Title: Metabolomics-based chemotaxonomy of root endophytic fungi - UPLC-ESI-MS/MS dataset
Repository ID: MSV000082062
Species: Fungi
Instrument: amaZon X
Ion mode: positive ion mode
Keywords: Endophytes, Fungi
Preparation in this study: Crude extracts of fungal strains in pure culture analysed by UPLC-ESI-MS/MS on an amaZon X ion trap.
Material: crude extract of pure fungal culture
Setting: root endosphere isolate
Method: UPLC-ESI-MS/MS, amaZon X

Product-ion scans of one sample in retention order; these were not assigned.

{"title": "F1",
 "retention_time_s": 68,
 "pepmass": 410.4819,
 "mzs": [134.102,162.091,163.110,190.064,191.043,283.145,284.156,289.078,336.168,381.148,391.111,391.885,392.131,393.170],
 "intensities": [8,32,3,68,10,100,23,20,5,3,14,3,4,3]}

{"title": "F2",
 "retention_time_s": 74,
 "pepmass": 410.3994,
 "mzs": [134.148,144.035,162.109,163.041,190.056,191.047,283.136,284.130,288.238,289.088,338.246,379.112,391.176,392.099],
 "intensities": [8,2,31,5,61,9,100,18,3,18,2,3,9,5]}

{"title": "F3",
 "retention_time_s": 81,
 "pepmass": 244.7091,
 "mzs": [102.115,120.103,123.141,141.083,141.897,159.145,183.050,184.027,186.998,199.022,217.122,225.064,226.171,228.803],
 "intensities": [11,13,7,5,5,8,100,7,5,6,11,9,9,4]}

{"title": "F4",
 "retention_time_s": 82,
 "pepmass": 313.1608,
 "mzs": [109.033,137.085,222.028,234.114,237.187,239.060,253.918,257.298,289.880,293.147,294.043,294.931,295.271,296.138],
 "intensities": [44,41,100,45,46,42,53,54,44,39,44,42,77,40]}

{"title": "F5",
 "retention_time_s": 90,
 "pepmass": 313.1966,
 "mzs": [107.084,173.120,222.045,227.109,235.095,237.218,239.140,242.168,251.074,257.184,267.099,293.289,295.217,295.758],
 "intensities": [67,53,98,60,61,100,51,53,49,57,99,93,90,49]}

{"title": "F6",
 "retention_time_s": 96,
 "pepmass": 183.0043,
 "mzs": [109.989,121.018,123.108,135.035,139.095,139.991,141.925,153.116,153.897,160.028,160.904,163.018,163.887,165.076],
 "intensities": [9,27,16,16,100,26,76,22,7,16,6,83,31,36]}

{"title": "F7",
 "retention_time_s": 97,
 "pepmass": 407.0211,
 "mzs": [177.115,198.934,200.993,255.010,283.089,287.200,334.067,361.138,363.229,379.126,387.142,388.159,389.132,390.191],
 "intensities": [11,16,7,4,4,7,5,25,5,11,31,13,100,10]}

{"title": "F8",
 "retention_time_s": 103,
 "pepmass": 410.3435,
 "mzs": [134.092,162.100,190.057,191.029,283.176,284.134,288.078,289.079,336.083,363.266,379.243,390.068,391.087,392.125],
 "intensities": [7,41,64,9,100,22,2,15,3,3,4,3,13,2]}

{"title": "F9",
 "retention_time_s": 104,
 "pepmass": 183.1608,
 "mzs": [119.084,121.084,123.135,133.084,138.834,139.060,140.124,140.955,141.988,155.178,159.907,163.035,163.923,165.021],
 "intensities": [7,6,9,9,5,62,7,9,57,5,30,100,22,59]}

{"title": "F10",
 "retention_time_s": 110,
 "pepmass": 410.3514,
 "mzs": [134.140,162.100,163.168,190.056,191.073,283.141,284.189,287.108,288.134,289.067,336.104,381.108,391.137,392.139],
 "intensities": [9,28,4,59,5,100,22,3,5,22,3,2,9,4]}

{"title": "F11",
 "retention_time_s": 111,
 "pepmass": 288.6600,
 "mzs": [134.120,135.080,161.089,163.043,175.092,202.132,203.092,229.190,231.214,243.074,261.146,269.176,270.171,271.178],
 "intensities": [29,17,14,11,48,17,21,17,11,13,56,100,12,25]}

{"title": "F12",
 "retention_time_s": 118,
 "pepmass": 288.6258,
 "mzs": [123.121,134.123,135.142,161.061,175.057,189.171,203.057,217.105,231.205,243.175,259.169,261.170,269.167,271.108],
 "intensities": [36,27,19,16,50,31,27,17,20,18,19,61,100,20]}

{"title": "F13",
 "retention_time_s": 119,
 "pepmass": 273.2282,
 "mzs": [137.002,143.033,144.063,145.035,187.097,228.104,231.065,253.127,254.145,255.148,256.088,257.019,257.274,271.229],
 "intensities": [3,15,100,5,3,6,3,6,5,32,31,6,3,4]}

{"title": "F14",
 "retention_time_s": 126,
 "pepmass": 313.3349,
 "mzs": [137.083,179.209,221.178,228.129,237.185,256.844,258.053,293.117,293.901,294.195,295.003,295.206,297.144,311.180],
 "intensities": [48,48,100,66,53,52,49,87,50,48,69,98,50,53]}

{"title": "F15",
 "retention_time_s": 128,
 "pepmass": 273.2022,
 "mzs": [143.057,144.056,145.050,189.120,210.962,215.085,228.085,230.058,235.060,244.992,253.060,254.109,255.083,256.089],
 "intensities": [11,100,4,5,3,4,3,5,3,3,6,9,20,26]}

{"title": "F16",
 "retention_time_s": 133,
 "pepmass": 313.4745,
 "mzs": [117.159,139.110,172.118,249.960,252.012,253.097,253.865,257.151,267.146,284.000,285.001,293.911,295.124,299.887],
 "intensities": [19,22,20,25,22,26,27,20,32,22,25,38,100,40]}

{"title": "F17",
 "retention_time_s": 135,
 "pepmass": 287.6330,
 "mzs": [119.105,123.123,147.136,161.100,175.063,176.027,203.053,213.155,231.262,242.072,259.182,268.185,269.190,270.200],
 "intensities": [11,10,8,11,59,8,39,15,14,8,11,14,100,39]}

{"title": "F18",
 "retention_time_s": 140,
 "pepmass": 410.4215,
 "mzs": [134.132,162.120,163.113,190.064,191.028,213.024,283.136,284.126,289.052,336.047,379.142,381.148,391.123,392.191],
 "intensities": [10,33,3,63,5,5,100,25,31,3,3,4,12,4]}

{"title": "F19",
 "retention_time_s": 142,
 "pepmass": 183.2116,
 "mzs": [108.990,121.083,123.076,134.953,137.132,139.118,140.080,141.968,159.868,162.807,163.148,163.930,165.087],
 "intensities": [16,4,9,34,14,56,69,100,37,65,93,95,79]}

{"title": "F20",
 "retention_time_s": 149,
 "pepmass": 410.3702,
 "mzs": [134.100,162.085,190.070,191.055,283.160,284.133,289.058,290.113,336.131,363.209,379.151,381.173,391.110,393.191],
 "intensities": [10,31,84,10,100,23,25,5,6,3,3,4,14,5]}

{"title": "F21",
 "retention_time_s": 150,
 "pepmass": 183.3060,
 "mzs": [107.060,135.080,136.136,137.084,139.168,141.147,141.938,145.085,158.032,159.945,161.990,163.048,163.918,164.928],
 "intensities": [11,13,18,10,65,19,93,11,21,25,14,80,100,29]}

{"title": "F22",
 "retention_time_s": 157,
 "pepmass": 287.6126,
 "mzs": [160.994,162.181,171.013,173.149,175.063,189.062,203.136,226.923,245.933,259.230,268.156,269.160,269.953,270.174],
 "intensities": [8,8,10,8,43,16,24,8,8,7,12,100,8,17]}

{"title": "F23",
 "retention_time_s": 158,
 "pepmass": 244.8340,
 "mzs": [120.124,123.135,167.082,169.024,183.023,183.982,185.005,211.010,211.995,215.055,217.085,225.023,226.285,227.189],
 "intensities": [15,6,12,5,100,14,6,26,6,11,19,15,13,7]}

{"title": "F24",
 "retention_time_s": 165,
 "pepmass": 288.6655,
 "mzs": [100.086,123.160,134.143,147.052,161.046,175.086,189.097,203.146,227.112,230.152,261.212,269.149,270.161,271.107],
 "intensities": [16,16,12,13,16,41,21,24,20,19,71,100,16,42]}

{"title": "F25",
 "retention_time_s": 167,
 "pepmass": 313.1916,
 "mzs": [123.160,173.181,211.102,227.096,249.018,253.234,253.979,257.176,265.064,267.026,270.910,286.062,294.109,295.209],
 "intensities": [29,29,32,32,27,30,27,40,28,26,32,31,28,100]}

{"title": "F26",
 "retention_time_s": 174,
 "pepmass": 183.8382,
 "mzs": [111.101,112.085,137.147,140.147,140.989,141.917,142.172,145.991,159.895,163.872,164.946,181.879],
 "intensities": [6,24,35,38,15,92,10,38,37,100,26,24]}

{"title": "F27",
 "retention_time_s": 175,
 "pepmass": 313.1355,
 "mzs": [117.047,125.072,145.051,146.055,177.027,178.040,188.052,189.020,237.109,243.159,257.194,267.005,270.909,295.920],
 "intensities": [6,5,49,12,100,17,52,7,4,4,6,7,6,4]}

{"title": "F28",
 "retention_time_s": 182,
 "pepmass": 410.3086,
 "mzs": [134.134,162.103,163.018,190.053,191.069,283.126,284.158,289.028,289.901,363.138,379.123,390.157,391.187,392.135],
 "intensities": [7,24,2,62,6,100,26,18,2,4,3,3,7,5]}

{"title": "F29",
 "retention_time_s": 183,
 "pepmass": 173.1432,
 "mzs": [127.143,130.876,131.866,134.926,140.988,148.934,153.148,154.023],
 "intensities": [32,24,31,3,7,100,31,6]}

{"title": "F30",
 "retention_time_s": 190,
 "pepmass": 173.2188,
 "mzs": [107.957,114.115,127.044,128.928,130.914,131.936,140.957,143.145,149.966,150.995,153.019,154.939,158.178,171.021],
 "intensities": [4,8,14,15,21,18,40,4,6,8,100,7,36,4]}

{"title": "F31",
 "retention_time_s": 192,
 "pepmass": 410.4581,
 "mzs": [134.091,162.087,163.093,190.045,191.038,283.138,284.118,288.906,289.128,290.137,364.190,379.224,391.083,392.100],
 "intensities": [9,31,5,72,5,100,15,13,18,3,3,3,9,5]}

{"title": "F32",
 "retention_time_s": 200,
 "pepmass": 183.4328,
 "mzs": [121.084,122.085,123.115,136.959,138.993,140.131,141.863,147.084,153.115,157.959,159.916,163.036,163.989,164.997],
 "intensities": [21,9,16,10,82,9,38,11,17,40,30,27,22,100]}

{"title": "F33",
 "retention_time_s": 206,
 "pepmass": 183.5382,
 "mzs": [123.006,126.022,137.000,139.142,140.031,141.937,147.150,159.893,163.052,163.849,164.067,165.107,167.176,181.833],
 "intensities": [48,10,26,41,8,31,9,49,13,41,12,100,5,6]}

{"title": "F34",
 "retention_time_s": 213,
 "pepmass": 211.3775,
 "mzs": [107.123,127.103,137.035,139.132,155.084,167.081,168.082,169.030,174.850,181.121,183.076,190.956,192.108,193.014],
 "intensities": [10,6,5,5,20,7,13,100,6,8,8,12,20,18]}

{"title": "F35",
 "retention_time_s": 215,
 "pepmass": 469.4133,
 "mzs": [155.103,214.106,232.071,266.031,283.071,323.161,334.061,395.869,433.169,434.152,442.023,451.192,452.152,453.134],
 "intensities": [12,19,21,7,18,21,11,8,25,19,8,100,90,20]}

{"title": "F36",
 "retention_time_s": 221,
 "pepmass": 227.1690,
 "mzs": [105.084,151.011,164.984,167.071,183.008,185.896,208.985],
 "intensities": [3,7,29,45,100,4,17]}

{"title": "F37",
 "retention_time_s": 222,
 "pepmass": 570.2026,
 "mzs": [419.082,420.092,445.064,446.075,462.082,463.056,464.031,506.984,507.969,508.965,533.993,551.011,551.913,552.939],
 "intensities": [23,13,34,9,7,100,23,12,48,15,10,8,50,11]}

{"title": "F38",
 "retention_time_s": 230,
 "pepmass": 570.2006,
 "mzs": [419.122,445.050,446.055,463.030,464.038,465.061,506.017,507.915,524.989,525.938,533.986,550.919,552.006,552.932],
 "intensities": [12,20,7,100,29,8,6,13,6,8,20,6,42,10]}

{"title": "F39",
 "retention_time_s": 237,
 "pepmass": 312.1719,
 "mzs": [145.082,162.116,175.120,177.071,187.995,190.946,239.188,256.015,266.207,267.153,275.285,282.979,283.185,293.087],
 "intensities": [91,14,14,100,50,23,16,10,14,19,17,17,11,36]}

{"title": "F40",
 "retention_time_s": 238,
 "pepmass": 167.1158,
 "mzs": [119.053,136.073,137.017,147.105],
 "intensities": [100,6,17,5]}

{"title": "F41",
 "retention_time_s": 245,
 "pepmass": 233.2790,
 "mzs": [115.023,147.040,148.064,157.050,183.147,186.823,189.085,191.084,196.970,203.174,205.081,213.065,213.996,215.066],
 "intensities": [9,8,13,9,9,7,12,100,11,13,13,9,9,38]}

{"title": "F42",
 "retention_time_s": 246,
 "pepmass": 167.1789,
 "mzs": [120.901,125.147,137.032,146.960,147.124],
 "intensities": [99,30,100,37,23]}

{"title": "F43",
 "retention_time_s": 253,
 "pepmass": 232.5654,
 "mzs": [106.142,121.042,140.084,146.961,157.116,158.915,160.803,171.959,181.966,185.020,199.084,201.147,203.053,212.995],
 "intensities": [28,46,53,36,29,68,37,70,53,100,44,30,91,52]}

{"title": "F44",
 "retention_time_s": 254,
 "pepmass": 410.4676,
 "mzs": [134.137,162.067,163.059,190.036,191.051,283.141,284.162,289.134,296.207,381.298,391.112,392.171,392.956,394.073],
 "intensities": [6,28,3,59,5,100,22,17,3,5,13,5,3,3]}

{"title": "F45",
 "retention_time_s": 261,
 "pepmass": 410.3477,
 "mzs": [134.096,162.098,190.032,190.980,283.165,284.176,289.054,290.001,336.095,363.267,365.133,391.111,392.105,393.133],
 "intensities": [10,30,60,7,100,15,19,2,3,2,2,13,6,5]}

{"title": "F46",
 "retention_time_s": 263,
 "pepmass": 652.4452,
 "mzs": [244.085,245.065,409.217,410.253,428.148,440.206,441.177,588.040,607.861,617.697,633.009,634.128,635.142,640.171],
 "intensities": [65,19,18,10,16,100,22,13,10,11,10,17,10,13]}

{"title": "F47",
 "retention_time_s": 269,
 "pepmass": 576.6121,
 "mzs": [178.124,183.136,211.141,212.104,223.091,251.134,326.156,327.199,392.188,433.214,439.273,461.262,462.218,558.211],
 "intensities": [5,27,37,4,8,55,81,11,7,6,11,100,24,8]}

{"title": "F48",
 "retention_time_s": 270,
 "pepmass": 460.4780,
 "mzs": [178.116,223.155,251.118,252.088,319.107,330.179,348.147,392.220,415.208,416.199,425.110,433.275,443.179,444.230],
 "intensities": [11,21,100,12,9,10,30,41,77,14,11,33,88,14]}

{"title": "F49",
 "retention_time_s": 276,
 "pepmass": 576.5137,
 "mzs": [183.133,211.107,212.078,223.186,251.109,252.091,326.142,327.210,392.278,393.180,433.244,461.240,462.269,558.231],
 "intensities": [25,51,9,13,62,6,90,11,6,6,7,100,24,9]}

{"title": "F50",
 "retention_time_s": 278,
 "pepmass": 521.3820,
 "mzs": [165.135,214.159,215.114,221.113,232.130,283.079,290.078,375.161,485.147,486.199,502.203,503.183,504.150,505.178],
 "intensities": [9,9,4,5,15,6,6,10,5,6,5,68,100,32]}

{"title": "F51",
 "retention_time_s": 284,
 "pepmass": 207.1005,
 "mzs": [108.917,120.960,123.077,147.071,149.019,157.991,158.977,161.112,177.030,186.942,188.778,189.062,189.926,204.959],
 "intensities": [18,19,10,8,9,20,42,20,30,100,9,21,11,9]}

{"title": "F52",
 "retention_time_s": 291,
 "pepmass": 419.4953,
 "mzs": [230.090,273.109,347.173,353.212,365.220,366.249,371.253,372.274,383.217,384.198,389.178,390.199,401.210,402.214],
 "intensities": [15,15,14,9,64,12,71,21,100,22,95,19,56,12]}

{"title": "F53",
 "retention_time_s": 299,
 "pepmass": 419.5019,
 "mzs": [203.121,230.108,251.189,287.139,347.148,365.205,366.168,371.207,383.230,384.262,389.211,390.205,401.224,402.227],
 "intensities": [12,15,11,12,11,34,12,23,74,12,51,13,100,35]}

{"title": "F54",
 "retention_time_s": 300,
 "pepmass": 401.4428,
 "mzs": [239.052,255.080,257.121,309.136,337.225,341.114,347.176,355.196,355.982,365.207,382.183,383.191,384.211,392.676],
 "intensities": [8,9,8,6,7,17,15,13,8,56,14,100,16,6]}

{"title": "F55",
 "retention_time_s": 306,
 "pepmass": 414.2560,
 "mzs": [235.017,250.961,251.966,289.165,371.085,384.011,395.043,396.050,397.121],
 "intensities": [4,100,13,3,7,6,13,6,5]}

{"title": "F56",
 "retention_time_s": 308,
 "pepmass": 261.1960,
 "mzs": [157.915,161.079,165.141,173.077,181.030,189.077,199.058,201.216,205.174,219.064,231.070,241.155,242.068,243.007],
 "intensities": [16,31,17,14,24,28,18,42,14,30,23,100,47,35]}

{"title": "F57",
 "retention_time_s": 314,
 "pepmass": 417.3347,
 "mzs": [167.080,233.028,241.136,269.170,287.127,311.099,329.192,363.228,381.213,387.131,388.122,398.221,399.212,400.141],
 "intensities": [38,31,13,14,14,12,33,15,27,82,20,17,100,28]}

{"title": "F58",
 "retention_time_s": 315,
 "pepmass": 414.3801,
 "mzs": [159.109,251.011,271.139,309.982,351.119,366.063,367.040,369.982,377.076,379.135,385.228,395.048,396.031,397.124],
 "intensities": [4,8,12,10,9,8,12,5,5,8,9,100,38,22]}

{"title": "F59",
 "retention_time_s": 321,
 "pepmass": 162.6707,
 "mzs": [119.106,120.085,133.115],
 "intensities": [100,45,8]}

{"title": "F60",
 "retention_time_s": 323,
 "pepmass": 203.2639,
 "mzs": [105.023,119.124,120.999,121.148,122.946,131.021,133.020,147.096,161.082,173.066,175.148,178.887,183.960,186.934],
 "intensities": [12,43,23,6,5,7,59,65,100,11,40,17,11,5]}

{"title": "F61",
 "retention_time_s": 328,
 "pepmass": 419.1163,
 "mzs": [203.081,257.114,311.107,347.205,348.208,365.253,371.169,381.241,383.235,389.212,399.188,400.218,401.201,402.196],
 "intensities": [11,17,15,55,14,21,17,16,41,21,38,18,100,20]}

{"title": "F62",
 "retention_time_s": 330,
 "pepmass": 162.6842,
 "mzs": [105.145,118.771,119.044,133.208],
 "intensities": [21,9,100,4]}

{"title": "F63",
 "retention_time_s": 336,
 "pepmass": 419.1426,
 "mzs": [285.151,347.183,353.211,355.254,363.173,365.252,371.195,381.234,382.278,383.196,389.268,399.199,400.222,401.206],
 "intensities": [11,25,25,15,13,29,24,34,12,45,34,100,28,88]}

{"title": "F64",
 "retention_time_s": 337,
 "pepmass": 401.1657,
 "mzs": [239.134,257.122,259.111,287.088,341.116,353.230,363.200,365.189,369.182,371.206,381.211,382.200,383.198,384.180],
 "intensities": [20,19,17,14,20,25,39,45,15,25,80,28,100,20]}

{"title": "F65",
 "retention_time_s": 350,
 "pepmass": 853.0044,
 "mzs": [380.373,398.307,399.264,560.388,706.403,707.357,707.519,708.419],
 "intensities": [3,17,4,3,100,33,5,10]}

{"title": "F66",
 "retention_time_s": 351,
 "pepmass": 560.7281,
 "mzs": [327.295,366.210,367.242,380.315,381.253,382.147,384.330,398.278,399.332,400.371,498.022,543.116,544.294],
 "intensities": [4,7,4,20,4,4,4,100,34,2,2,2,4]}

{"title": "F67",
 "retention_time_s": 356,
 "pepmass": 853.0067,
 "mzs": [380.303,398.331,399.287,560.360,706.420,706.733,707.391,708.374],
 "intensities": [2,24,9,3,100,5,47,10]}

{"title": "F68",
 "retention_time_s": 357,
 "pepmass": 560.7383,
 "mzs": [312.177,366.239,367.283,380.353,381.251,398.314,399.303,400.351,529.041,540.943,541.262,542.308,543.190,544.304],
 "intensities": [4,9,5,21,7,100,31,5,14,9,5,9,10,31]}

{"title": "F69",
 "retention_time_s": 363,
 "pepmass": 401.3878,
 "mzs": [203.094,227.087,239.106,241.135,243.153,267.195,268.133,285.070,353.250,365.230,371.194,372.221,383.210,384.284],
 "intensities": [6,9,9,7,7,10,7,7,10,33,86,21,100,24]}

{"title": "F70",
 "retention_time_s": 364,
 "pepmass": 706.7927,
 "mzs": [366.304,380.281,381.253,398.301,399.274,525.302,560.320,561.302,562.329,606.859,687.250,688.397,689.442],
 "intensities": [4,10,3,40,7,3,100,31,7,3,5,7,5]}

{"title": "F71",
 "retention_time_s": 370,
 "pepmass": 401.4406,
 "mzs": [239.136,241.166,257.144,267.185,337.309,347.212,353.234,365.189,366.196,371.243,372.271,381.219,383.225,384.209],
 "intensities": [5,6,6,7,7,8,6,29,5,20,6,8,100,14]}

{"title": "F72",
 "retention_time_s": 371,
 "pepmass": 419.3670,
 "mzs": [239.128,255.185,261.152,267.140,285.165,331.199,347.258,365.250,366.243,371.232,383.210,384.216,401.220,402.230],
 "intensities": [8,8,5,5,5,5,8,18,7,5,56,14,100,19]}

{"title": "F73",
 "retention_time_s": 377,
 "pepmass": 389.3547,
 "mzs": [223.139,235.132,241.094,317.214,325.213,327.208,335.249,341.221,345.223,353.218,354.220,359.194,371.194,372.232],
 "intensities": [6,6,10,7,8,10,26,10,7,74,18,16,100,18]}

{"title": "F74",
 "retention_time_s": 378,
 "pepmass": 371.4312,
 "mzs": [223.140,235.122,241.139,253.082,257.140,259.116,269.208,271.082,325.164,335.226,336.213,341.224,353.225,354.212],
 "intensities": [13,7,12,12,7,8,6,7,12,34,7,7,100,23]}

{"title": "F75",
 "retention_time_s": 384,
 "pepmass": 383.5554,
 "mzs": [185.083,227.162,239.087,241.147,253.103,269.094,293.202,307.181,325.207,347.175,353.176,365.228,366.194,367.173],
 "intensities": [11,12,16,16,12,14,11,14,17,32,14,100,27,10]}

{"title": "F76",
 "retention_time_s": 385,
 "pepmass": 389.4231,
 "mzs": [199.098,289.097,297.027,309.234,311.166,325.177,352.225,353.226,355.976,359.092,370.199,371.205,372.249,373.209],
 "intensities": [11,16,14,13,15,14,12,47,29,17,42,100,24,13]}

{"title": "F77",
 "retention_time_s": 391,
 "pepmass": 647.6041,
 "mzs": [500.268,557.291,558.303,575.312,585.300,601.304,603.290,604.333,611.347,619.370,620.343,629.288,630.290,631.258],
 "intensities": [9,30,7,9,16,16,100,29,8,16,8,86,32,7]}

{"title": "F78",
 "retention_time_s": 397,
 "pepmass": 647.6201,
 "mzs": [500.301,506.354,557.295,558.214,575.284,585.303,586.263,601.340,603.264,604.277,612.313,619.307,629.277,630.313],
 "intensities": [7,7,22,8,8,19,6,15,99,37,7,14,100,30]}

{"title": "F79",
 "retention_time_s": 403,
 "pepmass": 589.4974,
 "mzs": [181.127,209.106,210.115,268.138,294.139,322.163,323.122,381.194,392.725,393.203,394.190,405.160,476.205,571.299],
 "intensities": [10,23,4,13,7,100,19,20,3,65,9,3,7,8]}

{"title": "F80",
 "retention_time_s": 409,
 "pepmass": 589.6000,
 "mzs": [181.120,182.105,209.128,210.076,268.063,269.089,293.948,295.075,322.150,323.108,381.206,393.180,394.205,476.193],
 "intensities": [14,4,28,5,15,3,6,3,100,17,15,64,13,4]}

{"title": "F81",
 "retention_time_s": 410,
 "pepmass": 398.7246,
 "mzs": [153.054,157.080,159.063,197.133,199.115,213.107,245.099,253.188,285.124,327.210,363.211,381.194,382.210,383.245],
 "intensities": [34,47,33,38,73,40,28,33,43,43,51,100,58,30]}

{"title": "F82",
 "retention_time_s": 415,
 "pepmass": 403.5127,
 "mzs": [223.156,241.144,253.115,259.160,291.175,327.287,345.244,349.203,355.196,367.230,368.241,373.212,385.207,386.221],
 "intensities": [11,16,15,6,6,7,8,19,14,49,10,6,100,24]}

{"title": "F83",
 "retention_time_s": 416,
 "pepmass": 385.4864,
 "mzs": [223.161,235.097,237.117,239.112,241.153,249.164,253.124,259.125,309.205,331.178,337.191,349.244,367.221,368.232],
 "intensities": [34,14,10,13,57,12,16,16,12,13,23,48,100,27]}

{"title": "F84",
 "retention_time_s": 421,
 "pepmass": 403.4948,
 "mzs": [223.130,241.110,253.116,259.143,291.182,327.176,331.268,349.214,355.255,367.227,368.239,373.208,385.223,386.261],
 "intensities": [8,14,8,9,7,8,9,19,20,69,16,11,100,25]}

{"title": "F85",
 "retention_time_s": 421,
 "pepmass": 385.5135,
 "mzs": [223.134,235.083,239.164,241.139,253.106,257.179,259.041,271.108,275.109,349.228,350.234,355.221,367.221,368.227],
 "intensities": [9,7,7,26,11,13,10,7,6,32,11,7,100,21]}

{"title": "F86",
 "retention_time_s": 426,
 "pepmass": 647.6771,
 "mzs": [500.294,557.306,558.319,575.363,585.313,601.312,603.296,604.272,605.331,611.287,619.317,629.299,630.275,631.305],
 "intensities": [5,22,7,9,15,16,100,27,7,6,14,61,23,7]}

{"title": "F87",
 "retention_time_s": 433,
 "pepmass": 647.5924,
 "mzs": [500.320,557.327,558.259,575.330,585.332,601.347,603.271,604.277,605.303,611.294,619.303,629.291,630.266,631.274],
 "intensities": [9,24,8,7,15,19,100,29,8,11,19,75,23,11]}

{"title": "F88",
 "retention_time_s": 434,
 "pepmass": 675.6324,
 "mzs": [528.344,585.312,586.317,603.355,604.382,613.312,629.392,631.351,632.328,639.386,647.338,657.327,658.304,659.343],
 "intensities": [8,20,10,6,6,22,18,100,34,10,16,89,34,7]}

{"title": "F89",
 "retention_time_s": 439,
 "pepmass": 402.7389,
 "mzs": [253.178,257.156,327.201,337.246,339.246,349.199,353.234,355.250,365.192,367.233,371.208,383.210,384.203,385.232],
 "intensities": [12,10,10,11,10,16,12,15,29,40,16,100,38,64]}

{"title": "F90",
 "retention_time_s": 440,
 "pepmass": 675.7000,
 "mzs": [528.307,585.307,586.387,613.262,629.305,630.356,631.314,632.324,633.258,639.345,647.276,657.298,658.333,659.327],
 "intensities": [10,25,9,13,26,7,100,37,7,11,16,88,30,9]}

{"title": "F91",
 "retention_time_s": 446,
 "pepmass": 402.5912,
 "mzs": [239.109,241.167,275.119,331.226,339.251,349.215,355.237,365.206,367.234,371.258,383.225,384.245,385.210,386.187],
 "intensities": [15,22,16,16,38,41,28,17,85,31,67,24,100,22]}
